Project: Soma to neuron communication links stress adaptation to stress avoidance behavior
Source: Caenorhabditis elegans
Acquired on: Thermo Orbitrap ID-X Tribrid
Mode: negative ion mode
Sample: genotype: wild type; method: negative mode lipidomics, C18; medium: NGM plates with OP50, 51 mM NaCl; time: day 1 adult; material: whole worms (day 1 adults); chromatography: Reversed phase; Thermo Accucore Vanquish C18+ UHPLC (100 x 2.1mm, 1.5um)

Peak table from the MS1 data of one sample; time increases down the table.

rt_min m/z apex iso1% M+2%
15.86 1482.1246 8.9e4 95 -
15.86 790.5960 5.8e4 - -
15.86 478.2371 5.8e4 - -
15.86 257.2395 5.7e4 - -
15.86 295.1548 5.4e4 - -
15.86 474.2859 5.3e4 - -
15.86 557.2964 5.2e4 - -
15.86 437.2387 5.2e4 - -
15.88 834.5620 2.9e5 52 -
15.88 1498.1208 2.3e5 - -
15.88 1469.1145 1.5e5 76 -
15.88 798.6003 9.5e4 - -
15.88 714.5854 9.1e4 - -
15.88 663.5198 6.7e4 - -
15.88 411.3109 6.6e4 - -
15.88 355.2486 6.4e4 - -
15.88 473.2023 6.1e4 - -
15.88 397.2953 5.7e4 - -
15.88 427.3422 5.0e4 - -
15.91 849.6683 2.9e5 62 -
15.91 531.3170 8.5e4 - -
15.91 1342.1190 8.1e4 - -
15.91 413.3267 7.4e4 - -
15.91 563.3065 7.3e4 - -
15.91 485.3114 5.5e4 - -
15.91 367.2486 5.3e4 - -
15.91 413.2540 5.2e4 - -
15.91 290.1325 5.0e4 - -
15.93 689.5671 3.6e5 32 -
15.93 662.5489 2.0e5 33 -
15.93 1487.1886 1.9e5 122 65
15.93 954.6400 9.4e4 - -
15.93 499.2543 6.4e4 - -
15.93 603.3018 5.4e4 - -
15.93 311.1134 5.2e4 - -
15.93 499.3268 4.7e4 - -
15.96 817.6426 2.2e5 40 -
15.96 807.6149 1.3e5 - -
15.96 355.2121 7.9e4 - -
15.96 786.5549 7.4e4 - -
15.96 281.1027 6.1e4 - -
15.96 340.2933 5.4e4 - -
15.98 681.6028 4.4e5 46 -
15.98 772.6315 1.1e5 - -
15.98 802.5960 1.1e5 - -
15.98 893.6727 8.3e4 - -
15.98 387.2748 5.1e4 - -
16.01 432.9531 6.6e4 - -
16.01 341.1236 5.8e4 - -
16.01 887.6565 5.8e4 - -
16.03 711.6137 4.4e5 43 -
16.03 794.5690 4.3e5 57 24
16.03 756.5544 7.1e4 - -
16.03 365.2669 6.0e4 - -
16.06 893.6948 3.4e5 49 -
16.06 620.5617 1.8e5 - -
16.06 459.2957 5.1e4 - -
16.06 388.2053 4.7e4 - -
16.08 757.6206 1.7e5 66 -
16.08 725.5928 1.4e5 - -
16.08 780.5904 6.9e4 - -
16.08 509.2598 5.2e4 - -
16.11 906.6651 3.9e5 45 -
16.11 830.6272 3.2e5 51 -
16.11 944.6119 3.0e5 64 -
16.11 713.5943 2.2e5 - -
16.11 789.6243 2.1e5 45 -
16.11 898.6214 2.1e5 - -
16.11 703.5639 1.8e5 - -
16.11 547.3120 8.1e4 - -
16.11 334.1586 7.2e4 - -
16.11 315.2174 6.4e4 - -
16.11 416.2365 5.6e4 - -
16.14 922.6523 2.6e5 66 -
16.14 798.5622 1.6e5 - -
16.14 1069.9041 1.4e5 - -
16.14 814.5947 1.3e5 - -
16.14 1434.1203 1.0e5 - -
16.14 1458.1217 8.1e4 - -
16.14 416.0215 5.3e4 - -
16.14 481.2285 5.2e4 - -
16.14 261.1704 5.2e4 - -
16.14 349.1863 4.9e4 - -
16.16 639.5199 4.5e5 38 -
16.16 796.5462 3.2e5 - -
16.16 943.6700 1.9e5 50 -
16.16 1432.1076 1.5e5 - -
16.16 585.3283 8.7e4 - -
16.16 415.2696 7.3e4 - -
16.16 864.6436 6.5e4 - -
16.16 429.2852 6.2e4 - -
16.16 360.1740 5.6e4 - -
16.19 689.5356 4.6e5 - -
16.19 836.5769 1.6e5 - -
16.19 537.4883 1.2e5 - -
16.19 427.3423 5.4e4 - -
16.19 427.2694 5.0e4 - -
16.19 402.2208 4.9e4 - -
16.19 491.2126 4.8e4 - -
16.21 687.5195 2.3e5 - -
